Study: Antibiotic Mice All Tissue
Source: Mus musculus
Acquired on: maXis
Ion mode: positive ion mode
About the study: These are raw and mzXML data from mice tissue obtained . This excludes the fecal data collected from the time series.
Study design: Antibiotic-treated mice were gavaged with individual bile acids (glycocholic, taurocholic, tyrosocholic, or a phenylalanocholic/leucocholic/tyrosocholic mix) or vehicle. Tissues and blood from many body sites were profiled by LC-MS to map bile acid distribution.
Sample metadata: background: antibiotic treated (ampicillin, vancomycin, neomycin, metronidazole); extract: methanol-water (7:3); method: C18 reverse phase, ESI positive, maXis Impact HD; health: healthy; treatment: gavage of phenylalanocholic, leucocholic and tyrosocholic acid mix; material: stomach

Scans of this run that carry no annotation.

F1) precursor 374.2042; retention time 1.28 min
m/z: 136.0612, 244.1286, 157.0959, 185.0891, 183.1083, 169.0968, 143.1166, 170.1403, 136.0310, 121.0355, 167.0949, 199.1546, 305.9874, 335.1711
RelativeIntensity: 999, 113, 108, 90, 82, 80, 78, 77, 64, 61, 60, 60, 60, 60

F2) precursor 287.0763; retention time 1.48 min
m/z: 136.0613, 112.0494, 97.0300, 137.0597, 87.0944, 98.9882, 213.0996, 230.0101, 119.0339, 122.0723, 244.1297, 96.0300, 273.1196, 141.1030
RelativeIntensity: 999, 603, 100, 68, 58, 57, 56, 52, 50, 48, 47, 45, 45, 44

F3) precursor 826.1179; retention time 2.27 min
m/z: 622.0323, 188.0707, 205.0984, 623.0335, 189.0717, 621.9533
RelativeIntensity: 999, 642, 198, 151, 55, 52

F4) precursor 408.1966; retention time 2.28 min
m/z: 188.0702, 189.0796, 205.0971, 146.0618, 166.0874, 229.1191, 187.1084, 212.0999, 159.0877, 129.1007
RelativeIntensity: 999, 150, 131, 120, 65, 64, 63, 62, 62, 48

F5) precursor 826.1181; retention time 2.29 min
m/z: 622.0298, 188.0709, 205.0959, 623.0336, 189.0721, 621.9230
RelativeIntensity: 999, 538, 245, 195, 61, 43

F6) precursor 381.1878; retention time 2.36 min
m/z: 252.0728, 162.0758, 192.0525, 188.0555, 136.0616, 234.0623, 206.0674, 148.0638
RelativeIntensity: 999, 386, 333, 295, 245, 149, 110, 74

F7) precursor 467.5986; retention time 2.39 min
m/z: 152.0557, 112.0517, 97.0293, 189.0854, 156.0791, 159.0805, 153.0480, 126.0536, 242.0596, 244.1280, 157.0804, 147.1045, 290.1330, 326.0461
RelativeIntensity: 999, 419, 246, 117, 85, 84, 84, 66, 60, 56, 51, 51, 50, 50

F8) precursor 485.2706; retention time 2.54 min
m/z: 244.1298, 258.1454, 185.0919, 129.1020, 169.0976, 247.1266, 245.1288, 84.0840, 186.1198, 215.1360, 147.0750, 152.0576, 136.0766, 200.1403
RelativeIntensity: 999, 224, 184, 162, 112, 103, 102, 97, 92, 90, 89, 85, 85, 85

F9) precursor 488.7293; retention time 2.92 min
m/z: 120.0807, 343.2057, 255.1458, 276.1355, 191.1157, 272.1724, 458.2390, 177.1021, 205.0958, 288.0827, 219.1135, 129.0996, 231.1156, 326.1898
RelativeIntensity: 999, 257, 243, 240, 174, 158, 150, 148, 111, 74, 66, 59, 55, 54

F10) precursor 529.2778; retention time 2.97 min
m/z: 129.1015, 215.1377, 229.1531, 199.1053, 86.0977, 279.1369, 217.0792, 102.0522, 136.0723, 203.1027, 84.0783, 183.1492, 217.1154, 185.0931
RelativeIntensity: 999, 469, 325, 282, 276, 265, 249, 239, 203, 198, 185, 185, 179, 175

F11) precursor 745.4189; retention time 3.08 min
m/z: 745.4213, 253.1654, 156.0769, 399.2327, 115.0876, 382.2092, 742.3856, 244.1259, 147.0781, 617.3580, 400.2255, 728.4007, 486.2728, 226.1234
RelativeIntensity: 999, 76, 62, 57, 45, 42, 41, 39, 34, 31, 27, 26, 26, 24

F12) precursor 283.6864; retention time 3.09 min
m/z: 110.0717, 156.0770, 86.0960, 132.0786, 244.1634, 111.0761, 136.0746, 147.1109, 159.0872, 178.1253, 245.1702, 120.0838, 157.0772, 156.0538
RelativeIntensity: 999, 658, 281, 99, 89, 76, 76, 67, 65, 65, 64, 61, 58, 58

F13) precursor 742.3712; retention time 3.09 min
m/z: 156.0763, 244.1270, 248.1184, 470.2515, 129.1000, 171.1100, 239.1476, 399.2387, 259.0997, 452.2166, 183.1113, 211.1524, 230.1452, 382.2092
RelativeIntensity: 999, 765, 679, 579, 571, 518, 424, 385, 370, 367, 363, 349, 327, 323

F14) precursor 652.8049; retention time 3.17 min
m/z: 129.1016, 314.1717, 652.8112, 244.1302, 276.1547, 226.1188, 342.1761, 229.0948, 355.1619, 261.1519, 389.2370, 217.1171, 373.1711, 540.2795
RelativeIntensity: 999, 683, 503, 451, 431, 422, 237, 219, 174, 155, 128, 123, 119, 115

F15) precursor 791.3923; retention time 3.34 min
m/z: 578.2791, 211.1454, 183.1471, 374.2076, 368.1467, 214.1186, 579.2859, 186.1260, 503.2531, 293.1092, 311.1710, 187.1060, 300.1887, 387.2229
RelativeIntensity: 999, 375, 334, 285, 254, 234, 230, 229, 182, 126, 125, 101, 101, 96

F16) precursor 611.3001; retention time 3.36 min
m/z: 244.1293, 245.1294, 173.1291, 270.1768, 244.0917, 173.0938, 247.1093, 129.1015, 201.1161, 263.1439, 155.0807, 227.1044, 120.0790, 494.2523
RelativeIntensity: 999, 276, 133, 119, 113, 100, 99, 85, 75, 71, 69, 67, 66, 65

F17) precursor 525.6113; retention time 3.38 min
m/z: 185.1651, 129.1011, 262.1201, 245.0867, 159.0966, 244.1288, 213.1572, 230.1275, 211.1462, 274.0983, 229.1208, 183.1499, 215.1370, 145.0612
RelativeIntensity: 999, 490, 367, 316, 251, 222, 194, 176, 174, 170, 160, 155, 148, 146

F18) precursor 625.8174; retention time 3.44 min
m/z: 623.0336, 622.0269, 624.0364, 129.1020, 244.1283
RelativeIntensity: 999, 480, 226, 136, 58

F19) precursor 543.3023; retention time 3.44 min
m/z: 229.1536, 202.0803, 129.1017, 230.1519, 243.1704, 110.0695, 86.0966, 215.1413, 315.1630, 228.1373, 173.1267, 136.0785, 200.1386, 102.0564
RelativeIntensity: 999, 372, 265, 173, 164, 155, 137, 123, 122, 121, 114, 109, 107, 106

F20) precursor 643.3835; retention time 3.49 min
m/z: 302.1713, 129.1008, 185.0942, 270.1805, 303.1719, 215.1399, 373.2105, 643.3882, 205.1185, 341.2217, 228.1312, 226.1225, 227.1015, 201.1267
RelativeIntensity: 999, 213, 203, 180, 164, 159, 140, 140, 126, 126, 113, 109, 106, 94

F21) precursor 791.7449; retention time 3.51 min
m/z: 129.1013, 244.1321, 183.1479, 240.1331, 213.0876, 226.1192, 258.1121, 316.1165, 227.0655, 387.1535, 245.1260, 211.1454, 355.1667, 313.1881
RelativeIntensity: 999, 282, 254, 218, 212, 200, 197, 181, 172, 163, 139, 135, 124, 119

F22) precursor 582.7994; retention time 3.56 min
m/z: 330.1293, 229.1542, 201.0847, 185.1631, 86.0981, 129.1007, 494.2314, 244.1307, 203.1040, 173.0872, 272.1585, 199.1777, 243.1359, 227.1743
RelativeIntensity: 999, 597, 500, 369, 363, 345, 312, 308, 287, 211, 160, 155, 153, 146

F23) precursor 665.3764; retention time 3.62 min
m/z: 229.1168, 201.1237, 219.1351, 244.1293, 486.2495, 622.0338, 665.3815, 387.1868, 247.1068, 203.1087, 258.1513, 187.1047, 603.3126, 330.1637
RelativeIntensity: 999, 552, 498, 246, 243, 184, 181, 162, 148, 146, 146, 143, 143, 132

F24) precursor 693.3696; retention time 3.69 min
m/z: 247.1108, 272.1626, 248.1166, 249.1098, 244.1275, 385.2531, 263.1427, 86.0979, 157.0955, 276.1361, 217.0799, 197.1273, 415.2370, 472.2298
RelativeIntensity: 999, 284, 145, 86, 83, 73, 63, 56, 52, 50, 50, 50, 49, 48

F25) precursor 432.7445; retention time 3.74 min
m/z: 216.1214, 217.1252, 129.0999, 271.0532, 115.0404, 159.0619, 430.2432, 242.1385, 173.1272, 201.1257, 244.1281, 218.1330, 176.0944, 302.1516
RelativeIntensity: 999, 233, 227, 151, 146, 140, 124, 102, 98, 93, 87, 76, 65, 62

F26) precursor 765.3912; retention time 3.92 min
m/z: 403.1948, 404.1964, 279.1358, 284.1367, 566.2657, 227.1068, 244.1342, 245.1221, 505.2384, 405.1938, 567.2617, 187.1132, 280.1374, 360.1915
RelativeIntensity: 999, 348, 289, 286, 222, 125, 107, 100, 100, 94, 92, 91, 83, 82

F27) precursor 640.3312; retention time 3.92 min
m/z: 185.1284, 302.1499, 157.1328, 377.1801, 298.2117, 185.1619, 229.1496, 205.0968, 158.1351, 129.0993, 253.1944, 183.1477, 201.1263, 157.1053
RelativeIntensity: 999, 710, 402, 239, 226, 198, 148, 146, 144, 138, 137, 118, 117, 113

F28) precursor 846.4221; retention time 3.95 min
m/z: 244.1284, 245.1329, 155.0823, 479.2342, 226.1133, 86.0991, 243.1418
RelativeIntensity: 999, 175, 51, 48, 48, 44, 43

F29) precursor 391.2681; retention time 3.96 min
m/z: 253.1640, 229.1537, 157.1339, 86.0953, 270.1924, 211.1544, 383.2764, 185.1310, 228.1770, 130.1000, 158.1339, 230.1528, 369.2564, 184.1487
RelativeIntensity: 999, 727, 579, 406, 310, 270, 254, 181, 146, 129, 118, 113, 112, 102

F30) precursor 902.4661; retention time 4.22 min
m/z: 357.2098, 358.2157, 480.2687, 159.0789, 538.2436, 226.1071, 538.3031, 413.2480, 462.2678, 470.3097, 265.1598, 359.2166, 244.1107, 209.0779
RelativeIntensity: 999, 183, 128, 105, 102, 73, 73, 72, 72, 70, 69, 65, 64, 63

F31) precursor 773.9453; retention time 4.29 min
m/z: 480.2774, 481.2802, 498.2884, 462.2665, 516.2989, 499.2921, 482.2792, 463.2697, 126.0218
RelativeIntensity: 999, 318, 273, 217, 95, 84, 80, 63, 46

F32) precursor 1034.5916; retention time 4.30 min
m/z: 480.2771, 481.2805, 498.2867, 462.2677, 482.2803, 499.2917, 516.2988, 1031.5892, 463.2692, 1032.5938
RelativeIntensity: 999, 313, 265, 218, 101, 86, 75, 70, 61, 51

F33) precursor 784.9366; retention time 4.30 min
m/z: 480.2771, 538.2788, 481.2798, 498.2864, 462.2615, 539.2833, 516.3002, 499.2936, 126.0242, 482.2831, 517.3040, 355.2617, 520.2764, 463.2679
RelativeIntensity: 999, 531, 287, 256, 214, 173, 129, 72, 71, 66, 64, 61, 58, 54

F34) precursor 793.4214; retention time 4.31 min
m/z: 480.2789, 481.2831, 538.2840, 462.2668, 463.2698, 498.2893, 126.0259, 481.2301, 337.2538, 499.2804, 533.3275, 539.2803, 482.2870, 551.3499
RelativeIntensity: 999, 376, 314, 276, 148, 140, 108, 97, 86, 75, 71, 65, 61, 61

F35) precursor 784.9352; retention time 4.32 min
m/z: 480.2789, 538.2789, 481.2815, 498.2869, 462.2667, 539.2871, 516.2952, 540.2827, 126.0207, 482.2858, 520.2618, 499.3006, 463.2677, 517.3002
RelativeIntensity: 999, 539, 313, 208, 160, 152, 150, 97, 86, 78, 60, 57, 50, 46

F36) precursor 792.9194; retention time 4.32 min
m/z: 480.2748, 462.2678, 538.2760, 481.2794, 498.2891, 126.0212, 539.2894, 463.2708, 516.3096, 482.2888, 517.2892, 500.2230, 342.2288, 678.2778
RelativeIntensity: 999, 421, 330, 277, 222, 185, 145, 99, 99, 91, 69, 63, 56, 51

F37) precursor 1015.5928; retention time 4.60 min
m/z: 462.2664, 480.2786, 498.2876, 516.2985, 499.2935, 463.2733, 481.2786, 517.2988, 337.2542, 464.2716, 500.3038, 482.2744, 480.2122
RelativeIntensity: 999, 828, 565, 310, 291, 279, 186, 140, 127, 59, 54, 47, 40

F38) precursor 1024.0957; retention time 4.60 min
m/z: 498.2915, 516.2968, 1015.5951, 462.2701, 499.2884, 1016.6107, 480.2770, 517.3037, 1016.5728, 500.2951, 1017.6129, 481.2882, 464.2757, 518.3218
RelativeIntensity: 999, 974, 420, 398, 341, 323, 304, 266, 263, 160, 160, 156, 116, 102

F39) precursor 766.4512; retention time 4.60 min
m/z: 462.2645, 480.2769, 498.2863, 516.2952, 463.2639, 464.2824, 499.2841, 337.2543, 481.2776, 517.3004, 465.2775, 500.2900, 518.2980, 462.1775
RelativeIntensity: 999, 596, 583, 338, 318, 266, 254, 207, 168, 90, 76, 59, 53, 44

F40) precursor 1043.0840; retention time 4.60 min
m/z: 1031.5874, 516.3024, 498.2872, 1032.5911, 480.2785, 462.2674, 533.3285, 1033.5864, 517.3064, 538.2814, 534.3336, 499.2869, 1034.6003, 539.2753
RelativeIntensity: 999, 502, 453, 434, 418, 277, 235, 218, 140, 131, 126, 122, 116, 111

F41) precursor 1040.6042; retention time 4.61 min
m/z: 1031.5996, 538.2886, 1032.5929, 480.2856, 498.2852, 516.3000, 1033.6039, 462.2711, 533.3312, 481.2784, 534.3334, 1034.5934, 517.2999, 499.3015
RelativeIntensity: 999, 449, 446, 444, 430, 412, 327, 282, 201, 162, 129, 127, 116, 96

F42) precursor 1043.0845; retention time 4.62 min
m/z: 1031.5815, 516.2973, 498.2837, 1032.5946, 480.2757, 1033.5781, 462.2675, 481.2818, 538.2795, 533.3398, 463.2670, 517.3032, 499.2911, 1034.6075
RelativeIntensity: 999, 736, 700, 635, 456, 427, 378, 234, 233, 231, 182, 180, 148, 127

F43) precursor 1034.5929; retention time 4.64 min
m/z: 462.2674, 480.2781, 498.2888, 516.2983, 463.2710, 481.2813, 499.2909, 1031.5861, 517.3022, 464.2678, 1032.5912, 500.2899, 482.2799, 337.2534
RelativeIntensity: 999, 836, 755, 364, 336, 279, 262, 125, 115, 101, 87, 78, 72, 64

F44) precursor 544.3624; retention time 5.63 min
m/z: 544.3635, 413.2591, 526.3469, 414.2794, 432.2834, 213.1591, 408.9368, 307.0615, 347.8401, 177.1272, 527.3369, 213.1387
RelativeIntensity: 999, 121, 88, 57, 47, 39, 39, 39, 39, 38, 36, 35

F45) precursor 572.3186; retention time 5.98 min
m/z: 188.0914, 122.0584, 220.0376, 488.2778, 152.0713, 276.0616, 206.1019, 189.0980, 140.0698, 221.0449, 518.2893, 202.0244, 106.0653, 170.0789
RelativeIntensity: 999, 542, 422, 353, 287, 274, 195, 114, 82, 75, 69, 68, 67, 62

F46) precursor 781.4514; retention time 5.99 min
m/z: 437.1917, 438.1967, 367.2484, 439.2017, 129.1006, 438.1335, 470.2509, 368.2448, 440.2156
RelativeIntensity: 999, 336, 158, 114, 59, 55, 47, 46, 46

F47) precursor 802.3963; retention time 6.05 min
m/z: 337.2720, 556.3008, 490.2881, 431.2161, 104.1054, 152.0710, 437.1936, 220.0369, 538.2874, 604.3328, 557.3112, 338.2731, 491.3010, 188.0888
RelativeIntensity: 999, 903, 715, 240, 238, 238, 225, 219, 205, 178, 175, 152, 133, 127

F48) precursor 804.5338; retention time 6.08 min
m/z: 490.2902, 431.2140, 104.1071, 491.2928, 432.2224, 492.2990
RelativeIntensity: 999, 523, 354, 184, 53, 48

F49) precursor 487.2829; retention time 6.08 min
m/z: 431.2170, 104.1065, 146.9804, 285.2405, 450.3040, 432.2278, 387.1885, 86.0954
RelativeIntensity: 999, 611, 98, 84, 68, 56, 48, 43

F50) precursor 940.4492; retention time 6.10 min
m/z: 532.3018, 152.0662, 313.2751, 580.3289, 533.3056, 562.3168, 454.2875, 581.3294, 314.2780, 468.3076, 616.3190, 490.2892, 104.1078, 563.3152
RelativeIntensity: 999, 292, 258, 251, 200, 188, 151, 141, 122, 105, 104, 99, 97, 79

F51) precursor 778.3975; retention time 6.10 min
m/z: 313.2748, 220.0354, 314.2741, 437.1922, 532.3114, 448.1227, 268.0521, 315.2823, 533.3171, 257.2457, 466.1200, 133.0606, 286.0655, 250.0455
RelativeIntensity: 999, 312, 137, 114, 98, 61, 49, 48, 47, 46, 45, 45, 43, 42

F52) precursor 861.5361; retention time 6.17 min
m/z: 452.2775, 311.2589, 410.2664, 434.2667, 312.2627, 453.2808, 411.2662, 238.2536, 392.2520, 216.0640, 280.2616, 198.0540, 516.3069, 393.2524
RelativeIntensity: 999, 761, 496, 356, 202, 193, 100, 72, 68, 59, 49, 47, 46, 43

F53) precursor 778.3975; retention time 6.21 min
m/z: 532.3022, 313.2724, 152.0699, 533.3047, 314.2764, 514.2920, 562.3138, 580.3228, 220.0352, 140.0692, 188.0894, 294.0751, 454.2893, 742.3790
RelativeIntensity: 999, 986, 336, 305, 214, 214, 174, 164, 118, 79, 78, 71, 69, 60

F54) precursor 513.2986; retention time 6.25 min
m/z: 457.2307, 104.1068, 311.2570, 476.3110, 458.2368, 146.9801
RelativeIntensity: 999, 629, 96, 85, 71, 67

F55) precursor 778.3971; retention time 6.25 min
m/z: 313.2728, 532.3032, 533.3159, 184.0772, 514.2841, 152.0685, 170.0786, 314.2821, 104.1048, 188.0966, 140.0710, 220.0287, 457.2304, 534.3044
RelativeIntensity: 999, 734, 272, 217, 210, 201, 167, 156, 146, 127, 123, 118, 117, 117

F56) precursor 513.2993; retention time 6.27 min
m/z: 457.2333, 104.1072, 458.2325, 311.2558
RelativeIntensity: 999, 409, 76, 74

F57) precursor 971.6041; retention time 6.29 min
m/z: 494.3238, 495.3277, 184.0738, 104.1061, 516.2988, 494.2456
RelativeIntensity: 999, 250, 168, 107, 44, 43

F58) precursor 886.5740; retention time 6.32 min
m/z: 516.3067, 517.3062, 457.2332, 104.1069, 458.2375, 518.3062
RelativeIntensity: 999, 285, 236, 176, 44, 43

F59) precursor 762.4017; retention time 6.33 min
m/z: 516.3078, 152.0698, 517.3103, 393.2596, 546.3162, 122.0590, 276.0623, 564.3270, 220.0370, 438.2983, 188.0904, 391.2452, 140.0706, 350.1424
RelativeIntensity: 999, 314, 296, 280, 165, 150, 149, 127, 117, 94, 91, 88, 79, 74

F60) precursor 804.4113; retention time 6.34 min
m/z: 558.3183, 339.2899, 152.0695, 559.3223, 588.3306, 606.3384, 340.2911, 437.1943, 540.3094, 768.3953, 350.1419, 804.4077, 480.3074, 140.0682
RelativeIntensity: 999, 878, 443, 334, 216, 207, 195, 161, 157, 154, 152, 114, 105, 97

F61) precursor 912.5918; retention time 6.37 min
m/z: 542.3204, 483.2534, 543.3198, 478.2931, 184.0722, 484.2598, 544.3352, 337.2729, 566.3202, 86.0935, 146.9798, 483.1996, 482.3448, 338.2777
RelativeIntensity: 999, 258, 211, 167, 164, 139, 103, 91, 51, 49, 48, 45, 43, 42

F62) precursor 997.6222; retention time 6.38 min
m/z: 184.0733, 520.3403, 521.3445, 482.3218, 185.0804, 480.3475, 104.1056
RelativeIntensity: 999, 865, 258, 142, 65, 63, 59

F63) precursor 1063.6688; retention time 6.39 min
m/z: 184.0717, 544.3399, 520.3426, 521.3438, 545.3503, 1063.6659, 494.3279, 616.3340, 1030.9343, 584.3658, 482.3253, 617.3332, 186.0699, 566.3241
RelativeIntensity: 999, 822, 532, 345, 232, 208, 163, 163, 132, 119, 117, 107, 102, 77

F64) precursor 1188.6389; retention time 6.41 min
m/z: 616.3463, 617.3472, 598.3387, 532.3036, 580.3300, 618.3506, 533.3036, 313.2695, 617.2621, 599.3372
RelativeIntensity: 999, 355, 151, 143, 116, 108, 62, 54, 53, 52

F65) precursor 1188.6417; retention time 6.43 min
m/z: 616.3478, 617.3510, 532.3004, 598.3320, 520.3386, 533.3033, 521.3367, 184.0722, 104.1094, 581.3279, 617.2830, 617.2294, 580.3352, 439.2080
RelativeIntensity: 999, 342, 319, 264, 250, 163, 118, 104, 92, 84, 76, 70, 69, 68

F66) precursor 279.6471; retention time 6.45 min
m/z: 184.0716, 104.1072, 216.9798, 198.9666, 124.9991, 112.9922, 172.9532, 136.9308, 86.0943, 162.9467, 154.9412, 163.0177, 190.9653, 210.9677
RelativeIntensity: 999, 399, 296, 245, 203, 179, 171, 160, 145, 133, 132, 132, 115, 104

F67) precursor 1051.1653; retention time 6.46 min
m/z: 520.3395, 1039.6764, 521.3430, 542.3220, 1040.6752, 544.3368, 543.3337, 478.2938, 1039.5774, 545.3502, 591.3205, 479.3035, 483.2635, 542.2230
RelativeIntensity: 999, 345, 314, 306, 131, 115, 89, 88, 72, 71, 46, 44, 43, 42

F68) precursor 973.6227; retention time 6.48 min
m/z: 520.3390, 521.3414, 184.0736, 104.1060, 522.3450
RelativeIntensity: 999, 289, 105, 88, 50

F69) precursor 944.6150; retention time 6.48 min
m/z: 520.3380, 521.3463, 184.0724, 313.2710, 104.1064, 542.3224
RelativeIntensity: 999, 264, 219, 66, 63, 41

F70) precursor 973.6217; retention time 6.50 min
m/z: 520.3365, 521.3425, 104.1072, 184.0724, 468.3410, 520.2661
RelativeIntensity: 999, 321, 105, 90, 68, 54

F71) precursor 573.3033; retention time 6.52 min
m/z: 313.2727, 184.0736, 314.2752, 155.0095, 98.9825, 239.2364, 173.0208, 261.0362
RelativeIntensity: 999, 469, 226, 201, 71, 70, 55, 54

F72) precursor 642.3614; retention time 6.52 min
m/z: 339.2878, 188.0903, 340.2904, 558.3174, 152.0681, 206.1021, 220.0352, 122.0595, 540.3063, 140.0704, 134.0591, 559.3199, 294.0728, 170.0797
RelativeIntensity: 999, 454, 215, 212, 189, 173, 120, 116, 108, 99, 63, 55, 53, 46

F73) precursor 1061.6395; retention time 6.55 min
m/z: 600.3495, 466.3297, 516.3063, 564.3291, 601.3547, 582.3422, 565.3289, 467.3298, 517.3122, 602.3534, 462.2960, 546.3184, 583.3436
RelativeIntensity: 999, 818, 429, 402, 312, 172, 102, 101, 98, 76, 62, 57, 53

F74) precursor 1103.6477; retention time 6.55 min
m/z: 642.3624, 466.3296, 600.3529, 508.3391, 643.3669, 516.3066, 624.3538, 564.3328, 467.3382, 606.3481, 558.3109, 644.3680, 520.3341, 496.3367
RelativeIntensity: 999, 747, 422, 419, 372, 197, 176, 170, 169, 156, 153, 145, 140, 116

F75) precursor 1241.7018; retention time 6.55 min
m/z: 642.3599, 600.3505, 643.3660, 601.3547, 466.3244, 644.3647, 516.3016, 624.3488, 606.3387, 564.3209, 558.3168, 602.3525, 582.3329, 583.3377
RelativeIntensity: 999, 433, 310, 185, 105, 102, 99, 62, 62, 61, 55, 54, 52, 46

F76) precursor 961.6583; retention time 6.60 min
m/z: 184.0720, 454.2927, 313.2737, 466.3282, 496.3421, 436.2803, 455.2990, 506.3592, 508.3336, 467.3296, 497.3431, 393.2378, 314.2813, 961.6619
RelativeIntensity: 999, 758, 706, 625, 555, 312, 284, 280, 225, 217, 182, 157, 132, 117

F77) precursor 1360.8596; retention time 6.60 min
m/z: 454.2922, 907.5770, 455.2964, 908.5798
RelativeIntensity: 999, 267, 241, 123

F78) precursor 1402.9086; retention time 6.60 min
m/z: 496.3397, 497.3425, 454.2934, 949.6237, 950.6301, 907.5782
RelativeIntensity: 999, 205, 175, 145, 70, 67

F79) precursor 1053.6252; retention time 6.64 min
m/z: 454.2941, 600.3542, 313.2745, 516.3073, 339.2856, 436.2792, 582.3389, 601.3528, 455.2927, 438.3003, 104.1048, 546.3228, 517.3114, 314.2766
RelativeIntensity: 999, 607, 466, 438, 243, 237, 177, 161, 144, 126, 113, 104, 101, 88

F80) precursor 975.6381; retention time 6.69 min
m/z: 496.3398, 497.3440, 184.0741, 498.3380
RelativeIntensity: 999, 234, 110, 48

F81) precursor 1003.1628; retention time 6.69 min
m/z: 496.3380, 991.6728, 992.6730, 518.3181, 497.3459, 104.1056, 498.3330, 993.6619, 519.3286
RelativeIntensity: 999, 539, 334, 248, 210, 175, 113, 103, 87

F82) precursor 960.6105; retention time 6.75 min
m/z: 480.3074, 339.2881, 481.3107, 462.2965, 522.3539, 340.2921, 184.0727, 482.3153, 463.2999
RelativeIntensity: 999, 296, 277, 181, 86, 68, 55, 53, 49

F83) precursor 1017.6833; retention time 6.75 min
m/z: 522.3536, 496.3382, 184.0728, 1017.6850, 497.3420, 523.3572, 104.1065, 185.0753, 524.3608, 498.3494, 478.3294
RelativeIntensity: 999, 982, 739, 416, 276, 254, 110, 69, 54, 47, 40

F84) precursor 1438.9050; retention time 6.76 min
m/z: 480.3076, 522.3563, 481.3107, 523.3588, 959.6053, 438.2953, 496.3382, 960.6149, 482.3149, 462.2972, 497.3428
RelativeIntensity: 999, 361, 288, 112, 110, 79, 70, 62, 59, 41, 40

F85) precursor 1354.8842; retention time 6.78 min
m/z: 438.2957, 480.3072, 917.5955, 875.5886, 918.6019, 439.2991, 481.3099, 876.5861, 522.3530, 496.3360, 919.6074, 482.3146, 877.5951
RelativeIntensity: 999, 665, 629, 373, 323, 248, 204, 155, 152, 92, 76, 61, 43

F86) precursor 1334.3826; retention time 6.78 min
m/z: 438.2964, 875.5901, 439.2998, 876.5902, 480.3051, 917.6013, 918.5912, 481.3122
RelativeIntensity: 999, 304, 220, 182, 181, 159, 69, 63

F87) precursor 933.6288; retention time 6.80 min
m/z: 496.3391, 497.3411, 184.0724, 104.1062, 498.3465
RelativeIntensity: 999, 236, 122, 60, 43

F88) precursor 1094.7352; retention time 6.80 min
m/z: 438.2968, 439.2999, 875.5853, 876.5893
RelativeIntensity: 999, 241, 172, 88

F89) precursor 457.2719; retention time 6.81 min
m/z: 417.2388, 176.9929, 266.2814, 284.2937, 433.2115, 145.9974, 228.9788, 399.2303, 451.2115, 313.2751, 308.9423, 290.9328, 418.2353, 346.9535
RelativeIntensity: 999, 332, 279, 140, 136, 135, 127, 120, 109, 102, 70, 60, 59, 54

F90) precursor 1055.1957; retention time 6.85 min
m/z: 522.3548, 1043.7003, 544.3381, 523.3574, 1044.6755, 545.3390, 482.3642, 104.1064, 524.3517, 1045.7064, 525.3751, 544.2842
RelativeIntensity: 999, 323, 243, 217, 172, 94, 91, 82, 79, 76, 45, 40

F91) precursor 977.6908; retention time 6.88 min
m/z: 480.3445, 496.3387, 502.3254, 104.1062, 481.3471, 497.3428, 975.6749, 482.3603, 184.0725, 977.6893, 522.3549, 498.3538, 443.2525, 503.3320
RelativeIntensity: 999, 824, 376, 337, 268, 255, 220, 192, 98, 85, 45, 44, 43, 41
